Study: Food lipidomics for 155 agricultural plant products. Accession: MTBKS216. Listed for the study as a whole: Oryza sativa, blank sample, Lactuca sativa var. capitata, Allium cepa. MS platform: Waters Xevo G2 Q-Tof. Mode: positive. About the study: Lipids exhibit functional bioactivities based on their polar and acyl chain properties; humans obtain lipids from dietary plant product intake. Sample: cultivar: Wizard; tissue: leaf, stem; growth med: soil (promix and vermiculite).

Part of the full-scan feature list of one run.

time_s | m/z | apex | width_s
141 | 818.524 | 5.3e2 | 10
141 | 733.455 | 4.8e2 | 5
141 | 630.454 | 3.7e2 | 1
141 | 582.409 | 3.3e2 | 1
141 | 678.434 | 1.3e3 | 4
141 | 720.473 | 8.1e2 | 3
141 | 691.440 | 5.3e2 | 4
141 | 738.483 | 4.1e2 | 5
141 | 756.465 | 4.1e2 | 6
141 | 650.447 | 3.5e2 | 2
141 | 721.445 | 5.4e2 | 5
141 | 758.450 | 3.4e2 | 3
142 | 755.450 | 6.4e2 | 4
142 | 170.128 | 5.3e2 | 6
142 | 338.341 | 4.5e2 | 3
143 | 661.420 | 8.8e2 | 11
143 | 581.400 | 8.0e2 | 6
143 | 580.393 | 7.8e2 | 4
143 | 986.607 | 4.3e2 | 4
144 | 776.463 | 8.9e2 | 4
144 | 738.469 | 8.2e2 | 3
144 | 188.958 | 6.3e2 | 11
144 | 740.500 | 3.5e2 | 8
144 | 660.401 | 1.5e3 | 6
145 | 737.483 | 3.1e2 | 6
146 | 772.524 | 8.0e2 | 6
146 | 413.367 | 5.0e2 | 6
146 | 735.461 | 3.4e2 | 3
147 | 319.300 | 3.4e2 | 6
148 | 336.326 | 1.4e3 | 9
148 | 228.200 | 4.4e2 | 6
148 | 175.150 | 3.0e2 | 7
149 | 617.426 | 8.1e2 | 4
149 | 285.219 | 3.6e2 | 12
150 | 696.477 | 1.6e3 | 8
150 | 182.130 | 4.8e2 | 7
150 | 349.257 | 4.1e2 | 8
151 | 582.401 | 5.6e2 | 14
151 | 792.513 | 4.8e2 | 8
151 | 624.414 | 3.9e2 | 7
